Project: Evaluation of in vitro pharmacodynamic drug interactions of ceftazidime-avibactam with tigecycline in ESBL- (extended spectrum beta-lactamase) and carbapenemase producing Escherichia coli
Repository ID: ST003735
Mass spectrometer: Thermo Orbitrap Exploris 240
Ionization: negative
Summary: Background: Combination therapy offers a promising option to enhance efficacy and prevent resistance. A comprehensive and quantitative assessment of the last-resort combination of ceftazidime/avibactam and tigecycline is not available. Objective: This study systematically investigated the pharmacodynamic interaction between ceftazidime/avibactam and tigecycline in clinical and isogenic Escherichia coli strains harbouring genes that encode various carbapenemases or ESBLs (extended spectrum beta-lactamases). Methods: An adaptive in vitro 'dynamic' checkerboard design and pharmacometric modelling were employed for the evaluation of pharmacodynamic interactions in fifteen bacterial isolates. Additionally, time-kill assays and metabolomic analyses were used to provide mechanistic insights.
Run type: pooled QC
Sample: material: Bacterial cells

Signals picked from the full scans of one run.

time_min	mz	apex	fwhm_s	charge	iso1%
0.70	527.5044	1.4e5	3	-	-
0.70	66.0179	1.3e5	4	-	-
0.70	543.3324	1.3e5	3	-	-
0.70	490.3256	1.3e5	3	-	-
0.71	250.1449	2.3e6	4	1	15
0.71	157.1235	1.5e6	6	1	15
0.71	455.3168	1.2e6	4	1	39
0.71	419.2302	1.2e6	7	1	24
0.71	233.1911	1.1e6	4	-	-
0.71	353.3428	1.1e6	6	-	-
0.71	417.3227	1.0e6	6	1	35
0.71	351.3270	8.6e5	6	1	27
0.71	310.2753	8.0e5	4	-	-
0.71	481.3323	7.8e5	5	1	27
0.71	577.5926	7.2e5	4	-	-
0.71	412.3436	5.7e5	7	-	-
0.71	403.2353	5.7e5	9	-	-
0.71	314.0777	4.9e5	7	-	-
0.71	381.2475	4.9e5	5	-	-
0.71	423.3848	4.7e5	8	-	-
0.71	396.3485	4.5e5	6	-	-
0.71	379.3586	4.3e5	6	-	-
0.71	386.3282	4.1e5	4	-	-
0.71	410.3280	3.7e5	2	-	-
0.71	465.4316	3.6e5	4	-	-
0.71	401.3638	3.6e5	4	-	-
0.71	315.0755	3.4e5	4	-	-
0.71	359.3170	3.4e5	4	-	-
0.71	619.6393	3.3e5	4	-	-
0.71	412.3799	3.2e5	4	-	-
0.71	387.3485	3.2e5	4	-	-
0.71	341.1794	3.1e5	5	-	-
0.71	301.2751	3.0e5	3	-	-
0.71	507.4779	2.9e5	4	-	-
0.71	343.3218	2.7e5	4	-	-
0.71	591.6079	2.5e5	4	-	-
0.71	399.3482	2.4e5	3	-	-
0.71	395.2628	2.4e5	4	-	-
0.71	429.3951	2.3e5	4	-	-
0.71	352.3226	2.2e5	3	-	-
0.71	185.1548	2.1e5	5	-	-
0.71	429.3592	2.1e5	4	-	-
0.71	485.0690	2.0e5	4	-	-
0.71	543.4637	1.7e5	4	-	-
0.71	527.3011	1.4e5	3	-	-
0.72	320.1617	5.1e5	4	-	-
0.72	406.2351	4.9e5	8	-	-
0.72	317.1395	4.8e5	6	-	-
0.72	281.2124	3.9e5	9	-	-
0.72	428.3382	3.8e5	4	-	-
0.72	529.3172	3.5e5	4	-	-
0.72	435.4210	3.4e5	4	-	-
0.72	714.5790	3.3e5	3	-	-
0.72	425.3640	3.3e5	2	-	-
0.72	262.1813	3.2e5	6	-	-
0.72	417.2507	3.2e5	9	-	-
0.72	370.2965	2.4e5	3	-	-
0.72	371.2811	2.1e5	2	-	-
0.72	275.1653	1.9e5	3	-	-
0.73	420.2507	2.0e6	5	1	25
0.73	337.3115	1.3e6	7	-	-
0.73	321.2105	1.3e6	4	-	-
0.73	349.2421	5.9e5	7	-	-
0.73	401.3276	5.2e5	4	-	-
0.73	437.2408	5.1e5	8	-	-
0.73	408.2145	4.5e5	3	-	-
0.73	317.2697	4.3e5	6	-	-
0.73	91.0221	3.8e5	8	-	-
0.73	225.0252	3.7e5	8	-	-
0.73	359.2807	3.1e5	8	-	-
0.73	219.1756	2.6e5	4	-	-
0.73	459.3694	2.5e5	3	-	-
0.73	375.3119	2.5e5	4	-	-
0.73	401.2913	2.3e5	3	-	-
0.73	313.2860	2.3e5	4	-	-
0.74	221.1547	2.4e6	5	-	-
0.74	337.2056	1.9e6	5	1	20
0.74	379.2526	1.6e6	4	1	18
0.74	381.2321	1.5e6	6	1	21
0.74	353.2159	1.4e6	6	1	27
0.74	309.2799	1.3e6	8	1	26
0.74	700.4355	1.1e6	4	1	54
0.74	389.2914	8.8e5	5	-	-
0.74	402.2324	8.6e5	4	-	-
0.74	714.4506	8.5e5	4	-	-
0.74	298.1659	7.3e5	4	-	-
0.74	567.5356	6.4e5	6	-	-
0.74	377.2368	5.3e5	6	-	-
0.74	322.1660	4.9e5	4	-	-
0.74	415.3067	4.8e5	4	-	-
0.74	489.3240	4.8e5	8	-	-
0.74	219.1027	3.9e5	3	-	-
0.74	668.4309	3.9e5	7	-	-
0.74	365.2681	3.6e5	2	-	-
0.74	333.2648	3.6e5	9	-	-
0.74	235.1340	3.0e5	3	-	-
0.74	435.3148	2.9e5	4	-	-
0.74	403.3067	2.7e5	4	-	-
0.74	246.1501	2.6e5	3	-	-
0.75	353.2008	2.0e6	4	1	18
0.75	240.0592	1.7e6	4	-	-
0.75	658.5159	1.6e6	4	1	50
0.75	410.2221	1.5e6	4	1	20
0.75	351.2213	1.4e6	6	-	-
0.75	425.2581	1.1e6	4	-	-
0.75	686.4199	7.6e5	6	-	-
0.75	224.0280	7.0e5	4	-	-
0.75	640.3997	7.0e5	4	-	-
0.75	254.1398	6.4e5	5	-	-
0.75	381.3380	6.3e5	6	-	-
0.75	656.4998	6.0e5	3	-	-
0.75	408.2063	4.9e5	4	-	-
0.75	70.8166	4.8e5	3	-	-
0.75	426.2170	3.7e5	3	-	-
0.75	314.1613	3.2e5	5	-	-
0.75	154.0636	2.8e5	7	-	-
0.76	539.5045	1.8e6	4	1	41
0.76	118.9042	1.6e6	13	-	-
0.76	301.2172	1.3e6	5	-	-
0.76	249.1497	1.3e6	4	-	-
0.76	353.3064	1.0e6	6	-	-
0.76	167.1442	8.2e5	4	-	-
0.76	565.5196	8.1e5	3	-	-
0.76	225.1497	7.4e5	4	-	-
0.76	191.1079	7.2e5	4	-	-
0.76	403.2494	7.2e5	5	-	-
0.76	461.2941	6.1e5	6	-	-
0.76	355.3220	5.8e5	6	-	-
0.76	345.2285	5.7e5	5	-	-
0.76	303.2330	5.3e5	3	-	-
0.76	666.4515	5.2e5	4	-	-
0.76	361.1876	5.0e5	8	-	-
0.76	341.3061	4.2e5	7	-	-
0.76	417.2118	4.0e5	8	-	-
0.76	349.2054	3.6e5	6	-	-
0.76	315.2542	3.5e5	11	-	-
0.76	183.0107	3.4e5	6	-	-
0.76	259.2278	2.9e5	3	-	-
0.76	397.3326	2.9e5	7	-	-
0.76	395.3535	2.6e5	6	-	-
0.77	630.4845	1.8e6	6	1	40
0.77	537.4889	9.7e5	4	-	-
0.77	397.2270	9.4e5	6	-	-
0.77	301.1658	6.7e5	11	-	-
0.77	63.8087	6.4e5	4	-	-
0.77	79.9560	3.4e5	6	-	-
0.77	387.2758	2.7e5	9	-	-
0.77	322.2140	2.5e5	6	-	-
0.78	511.4730	1.6e6	4	-	-
0.78	275.2227	7.5e5	4	-	-
0.78	509.4579	5.9e5	6	-	-
0.78	337.1846	5.8e5	6	-	-
0.78	299.2016	5.6e5	4	-	-
0.78	441.2529	5.5e5	6	-	-
0.78	347.2078	3.7e5	8	-	-
0.78	361.2237	3.1e5	6	-	-
0.78	301.2384	2.7e5	8	-	-
0.79	116.9072	1.8e6	12	-	-
0.79	323.1688	7.1e5	7	-	-
0.79	328.1835	6.0e5	6	-	-
0.79	120.9013	5.5e5	12	-	-
0.79	233.0819	5.2e5	5	-	-
0.79	313.2750	4.9e5	4	-	-
0.79	195.0775	4.5e5	3	-	-
0.79	179.1079	3.3e5	5	-	-
0.79	315.1449	3.1e5	4	-	-
0.80	309.1531	7.3e5	4	-	-
0.80	628.4688	5.4e5	6	-	-
0.80	771.5168	4.9e5	6	-	-
0.80	321.1744	4.7e5	4	-	-
0.80	538.4920	4.2e5	4	-	-
0.80	337.2366	4.1e5	6	-	-
0.80	788.5528	4.0e5	3	-	-
0.80	331.2127	2.8e5	6	-	-
0.80	149.0097	2.3e5	3	-	-
0.80	301.2022	2.3e5	6	-	-
0.81	211.1704	1.1e6	5	-	-
0.81	283.2279	7.8e5	5	-	-
0.81	731.4859	7.2e5	6	1	68
0.81	743.4864	5.6e5	6	-	-
0.81	251.2018	5.3e5	6	-	-
0.81	761.4968	5.1e5	8	-	-
0.81	652.4361	5.0e5	4	-	-
0.81	247.1703	4.9e5	10	-	-
0.81	311.2592	4.4e5	6	-	-
0.81	149.0609	4.2e5	4	-	-
0.81	329.2334	4.0e5	8	-	-
0.81	339.1637	3.5e5	4	-	-
0.81	85.0295	2.9e5	8	-	-
0.81	255.1603	2.9e5	6	-	-
0.81	421.2449	2.8e5	5	-	-
0.81	493.4989	2.8e5	4	-	-
0.81	167.0378	2.8e5	4	-	-
0.81	83.1698	2.4e5	5	-	-
0.81	167.0601	2.2e5	5	-	-
0.81	373.1872	1.9e5	4	-	-
0.82	299.2591	1.8e6	5	1	23
0.82	759.5171	1.7e6	6	1	50
0.82	705.4701	9.3e5	5	1	59
0.82	79.9438	7.7e5	6	-	-
